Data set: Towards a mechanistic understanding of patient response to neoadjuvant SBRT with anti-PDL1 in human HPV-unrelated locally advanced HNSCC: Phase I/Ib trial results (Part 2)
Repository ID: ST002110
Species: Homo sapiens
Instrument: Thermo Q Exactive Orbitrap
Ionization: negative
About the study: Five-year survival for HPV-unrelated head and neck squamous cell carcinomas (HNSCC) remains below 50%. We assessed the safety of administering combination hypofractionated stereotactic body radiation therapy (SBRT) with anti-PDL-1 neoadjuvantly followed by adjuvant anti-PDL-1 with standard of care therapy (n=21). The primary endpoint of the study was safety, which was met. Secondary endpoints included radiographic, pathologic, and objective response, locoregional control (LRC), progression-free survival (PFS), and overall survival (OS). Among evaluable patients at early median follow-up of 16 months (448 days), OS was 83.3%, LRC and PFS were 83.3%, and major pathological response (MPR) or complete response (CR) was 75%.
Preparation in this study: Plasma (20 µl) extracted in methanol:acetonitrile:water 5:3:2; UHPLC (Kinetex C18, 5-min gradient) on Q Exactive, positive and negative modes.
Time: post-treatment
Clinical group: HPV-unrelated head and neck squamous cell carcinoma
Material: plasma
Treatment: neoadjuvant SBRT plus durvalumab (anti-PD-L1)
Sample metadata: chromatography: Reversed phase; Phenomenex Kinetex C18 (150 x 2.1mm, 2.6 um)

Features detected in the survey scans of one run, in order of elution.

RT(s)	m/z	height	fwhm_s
83	218.959	4.9e3	16
83	192.022	4.3e3	8
83	142.061	4.0e3	5
83	190.050	8.9e3	5
83	144.044	6.6e3	6
83	207.077	6.5e3	11
83	105.959	4.1e3	3
84	88.987	3.2e4	37
84	192.928	1.4e4	8
84	106.927	1.2e4	45
84	166.899	8.5e3	48
84	197.903	6.8e3	5
84	138.055	4.9e3	11
84	314.827	4.4e3	4
84	120.923	4.0e3	4
84	76.986	5.3e4	41
84	128.045	1.2e4	49
84	115.002	8.6e3	8
84	194.056	7.3e3	47
84	156.920	6.6e3	21
84	286.997	5.6e3	6
85	154.927	6.0e3	11
85	171.076	4.7e3	6
85	108.923	4.3e3	9
85	134.071	4.2e3	8
85	243.909	1.1e4	33
85	89.924	7.6e3	40
85	158.089	5.0e3	5
87	153.867	5.2e3	15
87	83.049	4.4e3	6
87	169.122	5.3e3	6
89	204.943	6.4e3	17
89	166.923	5.8e3	8
89	100.014	4.7e3	5
89	135.066	4.2e3	5
89	163.839	1.2e4	16
89	257.925	5.4e3	12
90	325.818	7.4e3	27
90	115.001	5.8e3	5
90	207.946	5.1e3	10
90	148.039	4.9e3	14
90	158.045	4.4e3	4
91	152.034	5.5e3	6
91	99.027	1.6e4	23
91	197.807	1.3e4	10
91	118.931	7.1e3	41
91	171.076	7.1e3	15
91	147.055	5.8e3	9
91	199.097	5.8e3	12
91	203.092	5.0e3	9
92	174.889	2.7e4	43
92	91.930	1.3e4	34
92	288.778	1.3e4	51
92	266.834	7.0e3	27
92	158.938	4.3e3	5
92	193.910	5.4e4	48
92	140.985	3.4e4	49
92	159.101	2.9e4	11
92	260.023	1.7e4	6
92	162.933	1.2e4	42
92	111.044	9.2e3	22
92	83.012	6.8e3	6
92	138.889	6.5e3	2
92	173.056	6.5e3	13
92	159.040	6.5e3	24
92	140.001	6.2e3	18
92	199.804	5.0e3	7
92	196.905	4.9e3	16
92	144.065	4.8e3	13
93	165.836	1.4e4	16
93	195.810	1.0e4	16
93	107.925	7.4e3	31
93	75.027	6.3e3	6
93	173.103	6.2e3	13
93	134.023	4.7e3	7
94	90.970	5.9e3	18
94	128.009	5.8e3	24
94	102.063	5.7e3	20
94	76.957	5.6e3	13
94	105.959	5.5e3	7
94	218.959	4.8e3	2
94	213.149	8.4e3	12
94	153.055	7.4e3	5
94	107.995	6.5e3	5
94	144.019	4.9e3	5
95	170.056	1.1e4	49
95	118.028	4.7e3	4
95	172.957	2.1e4	45
95	76.011	5.7e3	10
95	134.071	4.8e3	4
96	188.985	1.4e4	7
96	154.050	6.0e3	32
96	154.086	5.1e3	12
97	73.015	2.6e4	43
97	190.928	8.5e3	32
97	130.065	6.1e3	4
97	192.077	5.7e3	15
97	196.842	1.2e5	52
97	198.839	6.9e4	52
97	183.926	5.2e4	43
97	102.018	5.1e4	47
97	160.976	4.9e4	26
97	103.002	4.3e4	35
97	90.018	4.0e4	38
97	206.861	3.8e4	43
97	117.018	3.0e4	48
97	118.965	2.5e4	17
97	132.029	2.0e4	56
97	99.924	1.7e4	56
97	117.029	1.6e4	47
97	126.018	1.6e4	51
97	178.942	1.2e4	17
97	200.836	1.2e4	19
97	129.018	1.1e4	13
97	241.217	1.0e4	22
97	142.025	1.0e4	48
97	78.917	9.2e3	53
97	194.923	8.2e3	22
97	172.141	8.2e3	17
97	143.034	7.5e3	11
97	105.029	6.3e3	15
97	211.882	6.0e3	8
97	147.055	6.0e3	6
97	121.941	5.8e3	20
97	218.959	5.1e3	3
97	127.995	4.9e3	9
99	73.039	4.1e4	39
99	117.044	4.9e3	2
99	116.034	5.9e4	47
99	116.053	2.0e4	38
99	174.991	1.8e4	57
99	91.002	1.8e4	24
99	131.045	1.1e4	23
99	119.946	1.0e4	17
99	270.975	5.9e3	8
99	147.920	5.8e3	8
100	299.802	2.0e4	54
100	309.823	1.7e4	53
100	144.110	9.1e3	50
100	264.836	7.7e3	42
100	171.040	6.0e3	22
100	166.993	5.6e3	3
100	145.024	5.4e3	3
100	184.915	5.1e3	4
100	168.951	4.9e3	3
100	173.496	6.2e3	4
101	128.958	8.0e4	14
101	100.963	1.5e4	6
101	182.056	9.7e3	49
101	194.988	6.9e3	5
101	123.008	6.6e3	15
101	86.006	6.5e3	24
101	234.923	5.9e3	5
101	68.994	5.5e3	10
101	204.943	5.3e3	3
101	232.975	4.2e3	7
101	142.974	2.8e4	14
101	180.972	1.4e4	8
101	208.939	1.1e4	35
101	130.956	6.7e3	6
101	203.022	5.4e3	5
102	146.960	1.1e5	17
102	196.910	1.3e4	54
102	210.925	8.3e3	22
102	151.025	6.4e3	3
102	123.038	5.9e3	3
102	126.038	5.9e3	5
102	136.931	1.1e4	22
102	214.948	8.0e3	13
103	130.086	3.0e4	4
103	90.932	2.1e4	46
103	118.931	7.4e3	5
103	107.024	1.2e5	53
103	125.034	9.3e4	54
103	137.034	5.2e4	54
103	134.046	5.0e4	2
103	101.034	4.9e4	53
103	152.045	4.0e4	52
103	143.045	2.4e4	54
103	227.916	1.4e4	44
103	166.923	1.3e4	3
104	95.024	1.8e5	53
104	110.035	1.7e5	23
104	136.050	1.3e5	48
104	122.035	1.3e5	53
104	100.039	7.0e4	30
104	131.070	6.9e4	3
104	164.071	5.4e4	2
104	140.045	5.0e4	48
104	98.034	4.9e4	25
104	115.919	4.3e4	9
104	65.997	4.1e4	54
104	166.061	3.2e4	5
104	110.023	3.0e4	56
104	112.039	2.9e4	22
104	126.030	2.8e4	51
104	94.028	2.5e4	9
104	183.066	2.4e4	7
104	144.922	2.4e4	2
104	84.019	1.9e4	53
104	164.034	1.8e4	1
104	67.029	1.7e4	10
104	137.023	1.6e5	2
104	213.113	1.6e5	2
104	116.049	1.5e5	2
104	204.066	1.4e5	2
104	130.065	1.3e5	2
104	287.044	1.1e5	2
104	142.065	9.9e4	2
104	204.079	7.0e4	2
104	165.018	6.8e4	2
104	173.081	5.8e4	3
104	185.081	5.7e4	4
104	186.113	5.6e4	2
104	160.934	5.3e4	3
104	163.039	4.1e4	2
104	139.050	3.5e4	26
104	133.039	3.4e4	4
104	273.134	3.2e4	4
104	156.066	3.1e4	4
104	164.045	3.0e4	53
104	231.937	2.5e4	2
104	142.050	2.4e4	30
104	141.066	1.8e4	8
104	159.938	1.6e4	2
104	143.070	1.7e5	3
104	101.059	1.4e5	25
104	123.055	1.3e5	11
104	287.612	1.2e5	1
104	302.661	1.2e5	1
104	134.035	1.1e5	5
104	148.050	1.0e5	4
104	105.044	8.3e4	9
104	199.097	7.6e4	6
104	189.112	6.6e4	3
104	327.652	6.1e4	1
104	310.658	5.7e4	1
104	227.092	4.7e4	4
104	92.973	3.6e4	21
104	119.024	3.2e4	53
104	81.044	2.9e4	4
104	127.039	2.3e4	20
104	160.050	2.3e4	5
104	244.931	2.2e4	40
104	141.054	2.2e4	10
104	113.059	2.1e4	14
104	79.029	2.0e4	57
104	193.050	1.9e4	1
104	113.988	1.9e4	13
104	244.155	1.6e4	2
104	96.044	1.6e4	11
104	180.066	1.5e4	4
104	88.011	1.5e4	5
105	385.169	1.9e5	2
105	624.339	1.8e5	1
105	190.948	1.6e5	1
105	336.657	1.2e5	1
105	129.091	1.2e5	9
105	72.008	1.1e5	58
105	82.040	1.0e5	25
105	298.807	9.5e4	54
105	118.040	8.9e4	11
105	243.123	8.2e4	3
105	171.138	7.5e4	21
105	155.070	7.1e4	2
105	135.044	6.2e4	2
105	138.066	6.0e4	12
105	245.139	4.6e4	8
105	241.108	3.8e4	2
105	229.108	3.5e4	4
105	149.046	3.5e4	3
105	215.092	3.5e4	3
105	151.050	3.4e4	3
105	201.077	3.2e4	3
105	125.096	3.1e4	2
105	104.024	2.9e4	22
105	346.993	2.7e4	25
105	115.005	2.7e4	18
105	270.812	2.5e4	25
105	84.021	2.5e4	3
105	127.075	2.5e4	11
105	122.023	2.4e4	21
105	181.086	2.3e4	4
105	111.055	2.2e4	13
105	160.953	2.0e4	17
105	164.082	1.9e4	3
105	140.034	1.8e4	7
105	207.926	1.7e4	30
105	128.070	1.7e4	7
105	142.040	1.6e4	5
105	267.124	1.6e4	7
105	167.020	1.5e4	3
105	108.044	1.4e4	10
105	79.955	1.8e5	2
105	257.139	1.7e5	4
105	309.101	1.3e5	2
105	481.244	1.1e5	2
105	264.626	1.1e5	2
105	258.171	9.8e4	2
105	387.185	9.2e4	2
105	145.086	6.3e4	6
105	153.091	6.1e4	2
105	336.159	4.5e4	2
105	146.922	4.2e4	5
105	155.107	2.9e4	4
105	294.812	2.8e4	28
105	104.017	2.8e4	25
105	123.044	2.5e4	2
105	242.943	2.3e4	7
105	283.119	2.3e4	3
105	112.014	2.1e4	38
105	299.150	2.1e4	4
105	199.170	2.0e4	25
105	138.018	1.6e4	8
105	158.977	1.2e5	11
105	192.082	1.1e5	2
105	146.960	9.7e4	3
105	261.134	7.0e4	3
105	164.926	6.7e4	3
105	197.081	5.1e4	3
105	221.957	4.6e4	6
105	220.960	4.3e4	5
105	207.941	3.4e4	5
105	163.951	3.3e4	23
105	523.218	3.2e4	3
105	227.041	3.1e4	3
105	285.134	2.8e4	4
105	329.161	2.3e4	3
106	259.155	1.4e5	2
106	172.993	1.0e5	5
106	200.129	7.9e4	3
106	271.155	7.6e4	4
106	512.269	7.5e4	2
106	235.973	7.3e4	8
106	613.359	7.0e4	2
106	405.119	6.0e4	2
106	319.140	4.2e4	2
106	193.926	3.8e4	4
106	148.039	2.8e4	2
106	215.009	2.6e4	17
106	353.161	2.5e4	2
106	284.187	2.2e4	2
106	328.162	1.0e5	2
106	567.318	6.9e4	2
106	160.938	4.5e4	5
106	223.097	4.2e4	3
106	511.291	3.9e4	2
106	244.985	3.8e4	2
106	199.090	3.7e4	3
106	236.971	3.3e4	7
106	283.155	3.2e4	6
106	411.185	1.9e4	2
106	162.933	1.9e4	5
106	281.139	1.5e4	3
107	231.123	1.0e5	2
107	234.976	1.0e5	6
107	514.284	9.1e4	2
107	627.375	8.8e4	2
107	183.102	7.0e4	8
107	177.967	5.6e4	20
107	149.936	5.1e4	4
107	195.066	5.0e4	2
107	312.175	4.8e4	2
107	465.249	4.5e4	1
107	269.140	4.2e4	5
107	353.032	4.2e4	4
107	321.147	4.0e4	2
107	341.124	3.7e4	2
107	239.128	3.4e4	2
107	241.057	3.3e4	3
107	151.075	3.2e4	3
107	192.927	3.0e4	6
107	157.068	2.9e4	4
107	231.160	2.8e4	6
107	90.932	2.8e4	3
107	301.166	2.7e4	10
107	342.000	2.6e4	6
107	237.077	2.6e4	6
107	313.166	2.3e4	5
107	222.955	2.1e4	3
107	227.201	2.0e4	19
107	208.939	1.7e4	4
107	161.063	1.6e4	2
107	275.150	1.5e4	2
107	194.923	1.4e4	3
107	117.003	1.3e4	4
107	201.113	1.6e5	3
107	448.307	9.3e4	2
107	179.070	3.7e4	3
107	399.187	2.5e4	3
107	139.075	2.1e4	6
107	93.000	2.1e4	7
107	313.120	2.0e4	5
107	127.112	1.7e4	4
108	141.091	7.6e4	3
108	162.055	4.9e4	2
108	248.080	1.6e5	2
108	280.124	8.7e4	2
108	371.190	4.8e4	2
108	175.079	4.7e4	4
